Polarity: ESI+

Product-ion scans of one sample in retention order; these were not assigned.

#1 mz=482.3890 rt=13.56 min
{"mz": [346.895,322.015,283.202,283.175,283.163,280.900,226.970,226.950,225.054,210.986],
 "height": [24,20,20,100,46,38,23,59,74,25]}

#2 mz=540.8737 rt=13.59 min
{"mz": [472.900,362.925,336.928,335.019,327.222,311.037,226.954,225.054,200.986,200.953],
 "height": [20,23,75,21,20,22,73,19,19,100]}

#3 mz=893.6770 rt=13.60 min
{"mz": [763.946,498.914,430.908,362.925,294.936,281.900,256.962,242.927,226.968,226.952],
 "height": [8,8,14,24,13,9,8,23,17,100]}

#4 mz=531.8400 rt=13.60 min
{"mz": [465.217,336.797,329.234,288.913,267.099,262.910,226.952,225.055,200.952,198.955],
 "height": [17,21,17,17,13,12,100,62,30,14]}

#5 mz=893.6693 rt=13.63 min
{"mz": [690.932,599.506,590.966,430.911,362.929,288.926,284.896,267.926,226.987,226.954],
 "height": [10,10,10,23,16,13,10,11,13,100]}

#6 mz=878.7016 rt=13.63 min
{"mz": [622.482,621.487,600.507,599.513,599.494,598.489,597.489,576.512,575.505,226.953],
 "height": [18,71,30,36,30,34,93,41,100,47]}

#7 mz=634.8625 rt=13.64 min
{"mz": [498.900,430.913,362.929,361.033,294.940,268.906,267.923,226.953,226.053,225.055],
 "height": [12,34,47,15,9,8,8,100,8,28]}

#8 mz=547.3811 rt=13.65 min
{"mz": [522.057,381.801,323.149,323.145,306.143,305.140,247.035,226.949,225.053,225.045],
 "height": [8,9,26,20,19,100,8,28,8,9]}

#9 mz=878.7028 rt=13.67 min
{"mz": [622.493,621.487,600.516,599.506,598.493,597.487,577.509,576.508,575.507,263.241],
 "height": [22,62,21,48,35,100,27,51,87,20]}

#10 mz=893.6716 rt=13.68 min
{"mz": [498.904,420.887,362.928,336.923,242.926,226.995,226.952,225.057,216.925,198.957],
 "height": [10,10,20,11,11,9,100,12,13,16]}

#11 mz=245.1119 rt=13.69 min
{"mz": [228.111,226.092,206.110,204.091,203.999,203.068,202.121,201.021,198.995,197.125],
 "height": [33,47,45,49,55,100,33,53,57,55]}

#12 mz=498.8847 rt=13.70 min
{"mz": [362.930,361.028,294.941,293.040,283.176,227.055,226.974,226.953,226.057,225.052],
 "height": [13,5,5,8,6,4,13,100,8,25]}
